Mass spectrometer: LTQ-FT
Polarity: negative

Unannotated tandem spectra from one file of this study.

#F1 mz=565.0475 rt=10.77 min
323.0250:999

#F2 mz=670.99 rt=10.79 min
586.6696:151 625.1537:999

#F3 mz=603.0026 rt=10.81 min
323.0956:999 329.0478:52 359.1159:48 377.0709:103 441.0980:362 470.0631:131 483.1511:297 518.7217:235 560.0945:617 585.1289:223

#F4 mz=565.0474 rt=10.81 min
323.0657:999 324.0677:91

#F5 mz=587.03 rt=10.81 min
241.0743:76 313.0688:105 323.1687:999 343.0926:143 407.0903:100 425.1689:687 467.0391:382 502.8627:227 544.1002:275 569.0620:217

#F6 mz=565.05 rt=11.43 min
323.0894:999 466.7430:230

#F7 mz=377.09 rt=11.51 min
161.0313:87 178.9351:308 221.1585:61 280.8933:125 341.2390:999

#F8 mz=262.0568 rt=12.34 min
95.9438:218 128.0715:81 141.9530:472 157.9668:948 172.0528:59 200.0624:148 202.0004:999 217.9697:241 219.0735:70 244.0435:53

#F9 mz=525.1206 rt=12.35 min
202.0584:81 262.0065:999

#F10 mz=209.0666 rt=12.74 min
84.8747:90 86.9131:135 98.8754:57 110.9724:118 128.9250:999 140.9984:88 159.0242:495

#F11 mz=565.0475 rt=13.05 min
323.0313:999

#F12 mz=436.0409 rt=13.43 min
259.0443:49 372.1062:999

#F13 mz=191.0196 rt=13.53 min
110.9494:999 172.9524:222

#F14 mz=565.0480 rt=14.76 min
323.0374:999

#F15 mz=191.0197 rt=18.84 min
110.8997:999 172.9597:212

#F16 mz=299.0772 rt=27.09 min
137.0282:999 207.0916:51 253.0499:323 254.2700:56 281.2462:82

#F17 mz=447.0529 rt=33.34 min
194.9733:50 205.0965:125 227.0663:121 251.0627:188 254.0476:47 259.0398:999 269.1072:204 275.0778:570 291.1363:238 367.1054:149

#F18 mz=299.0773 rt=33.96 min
137.0191:999 281.0839:49

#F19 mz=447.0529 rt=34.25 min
195.0950:70 205.0854:243 227.0116:60 241.0214:50 251.0028:90 259.0874:999 269.1798:137 275.0488:700 291.0845:215 367.1565:124

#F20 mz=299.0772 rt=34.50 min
136.8845:999

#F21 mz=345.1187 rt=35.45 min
299.1223:999

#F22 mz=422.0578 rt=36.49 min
180.1597:102 226.0918:43 243.9841:115 259.0729:999 274.9778:297 342.2356:153

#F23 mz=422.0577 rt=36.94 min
180.0401:170 194.8441:51 241.0224:77 244.1091:162 259.1096:999 275.0271:292 342.0510:128

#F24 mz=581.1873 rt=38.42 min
193.1478:65 371.1830:63 419.1295:999

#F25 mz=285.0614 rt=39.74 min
196.9834:999

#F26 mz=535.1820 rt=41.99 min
313.2424:44 373.2318:999

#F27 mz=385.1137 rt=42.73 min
249.1012:96 267.1207:999

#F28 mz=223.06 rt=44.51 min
164.0656:152 179.0813:372 208.0070:999

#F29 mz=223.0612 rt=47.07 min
164.0329:999 179.0574:207 207.9981:266

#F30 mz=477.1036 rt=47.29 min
271.1684:60 285.0619:41 286.1214:48 299.1470:74 300.1110:57 314.0760:999 315.1488:404 357.1754:267

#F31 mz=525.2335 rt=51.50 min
363.2356:999 364.3427:430 405.2919:40

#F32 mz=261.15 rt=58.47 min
243.1399:999 245.1848:48

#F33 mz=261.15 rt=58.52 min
243.1358:999

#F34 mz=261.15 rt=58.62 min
243.1349:999

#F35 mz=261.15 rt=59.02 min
243.1386:999

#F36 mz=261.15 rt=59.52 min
243.1376:999

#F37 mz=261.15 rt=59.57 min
243.1320:999

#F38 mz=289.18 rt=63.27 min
271.1760:999

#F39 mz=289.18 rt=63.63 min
271.1765:999 273.2162:51

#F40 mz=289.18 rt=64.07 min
271.1786:999

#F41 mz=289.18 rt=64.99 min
244.9363:46 271.1645:999

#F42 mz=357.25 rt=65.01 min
295.3264:54 311.1342:150 321.1641:49 323.2706:90 334.8221:42 339.2487:999 340.2209:54 341.3339:151

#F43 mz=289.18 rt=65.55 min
271.1619:999

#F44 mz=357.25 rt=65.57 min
311.2419:58 323.2639:77 339.2440:999 341.2598:174

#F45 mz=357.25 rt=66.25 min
259.2303:54 297.0877:56 299.1704:76 311.0606:116 313.3425:60 323.2751:59 325.1116:60 339.2477:999 341.2798:125

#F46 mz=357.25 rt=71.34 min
285.2500:43 295.1050:44 297.2300:85 313.1818:76 321.2346:42 323.1513:80 339.2535:999 341.3822:119

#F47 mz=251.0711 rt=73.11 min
149.0193:16 181.0616:20 193.0107:15 207.1498:87 208.1317:56 208.9733:16 222.1622:58 223.0591:102 224.0318:16 251.0713:999

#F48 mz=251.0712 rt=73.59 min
149.0530:68 179.1538:84 180.1638:94 195.1772:55 207.1202:765 208.0658:726 209.1633:236 222.1366:658 223.1306:999 224.1771:135

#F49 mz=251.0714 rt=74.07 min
195.2347:13 206.1264:23 207.0580:77 208.2399:108 209.2299:30 214.8735:37 222.1124:50 223.0242:171 223.9675:11 251.0709:999

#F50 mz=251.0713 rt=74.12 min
149.0666:193 179.1546:360 183.9342:133 206.0466:246 207.2568:999 208.0751:835 209.1430:906 222.0622:300 223.0835:505 224.1558:145

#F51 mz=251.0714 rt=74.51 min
128.1167:206 149.1299:372 178.0862:443 180.8699:173 208.1261:530 214.9978:346 216.9304:379 222.1691:636 223.0259:999 223.9465:827

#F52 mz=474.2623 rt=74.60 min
277.2561:999

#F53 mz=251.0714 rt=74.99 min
165.1431:17 181.1823:20 206.8967:118 209.2321:41 214.9666:33 221.0457:46 221.9746:52 223.0639:168 233.1198:56 251.0733:999

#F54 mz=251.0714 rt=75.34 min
149.0238:23 181.2178:17 207.0884:76 208.1246:90 214.8168:61 222.2232:31 223.2061:106 224.1654:18 233.2158:13 251.0722:999

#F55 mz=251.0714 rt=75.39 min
192.9429:164 207.1231:999 208.0934:406 209.0879:323 214.8327:347 221.9208:252 223.0847:630 224.1335:211 233.1777:293 235.0395:143

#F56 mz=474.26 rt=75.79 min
277.2098:999

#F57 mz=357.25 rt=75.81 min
297.1284:50 311.1952:72 313.2340:43 323.2676:71 339.2510:999 341.2641:160

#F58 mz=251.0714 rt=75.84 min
138.9441:120 165.1292:157 178.9743:170 183.1158:107 195.0031:120 207.1171:947 208.2122:316 209.1967:257 214.9492:132 223.1039:999

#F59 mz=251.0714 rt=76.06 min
174.0852:166 180.0061:523 190.1503:206 207.2037:447 208.2419:453 209.2147:999 215.0649:299 216.0480:208 221.7477:314 234.2061:203

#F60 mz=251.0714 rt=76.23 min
176.9917:19 181.1463:42 183.0832:17 207.1397:152 208.1976:54 208.9631:45 214.8839:87 222.0645:24 233.0908:75 251.0682:999

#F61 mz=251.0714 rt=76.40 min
148.9591:122 194.9572:108 207.1303:225 207.9364:138 214.9840:333 216.8462:196 223.1827:568 224.0202:153 233.1979:168 251.0732:999

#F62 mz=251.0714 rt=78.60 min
116.9464:92 153.0684:122 193.0092:163 207.0993:402 208.1441:224 209.1740:554 214.9625:593 222.0663:707 223.2448:999 233.1858:779

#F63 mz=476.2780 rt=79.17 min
279.2375:999 457.8512:45

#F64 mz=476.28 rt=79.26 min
214.0478:999 222.8629:180 417.3149:273 420.9563:172 430.4366:421 438.1581:195 440.3046:398 457.8557:375 458.7902:273 459.4627:234

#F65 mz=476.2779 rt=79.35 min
279.2403:945 280.3401:999

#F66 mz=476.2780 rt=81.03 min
279.3210:999

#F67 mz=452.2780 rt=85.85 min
255.2607:999

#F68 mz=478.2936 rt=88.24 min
281.2650:999

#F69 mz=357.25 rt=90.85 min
243.0578:67 257.2541:46 271.2268:56 285.3524:56 297.2971:86 299.3135:53 315.2582:56 323.1572:71 339.2451:999 341.3408:246

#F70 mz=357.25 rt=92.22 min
184.9938:40 257.1738:111 271.2852:59 285.2465:41 299.3210:77 313.1422:125 315.2940:62 323.3387:64 339.2479:999 341.3330:223
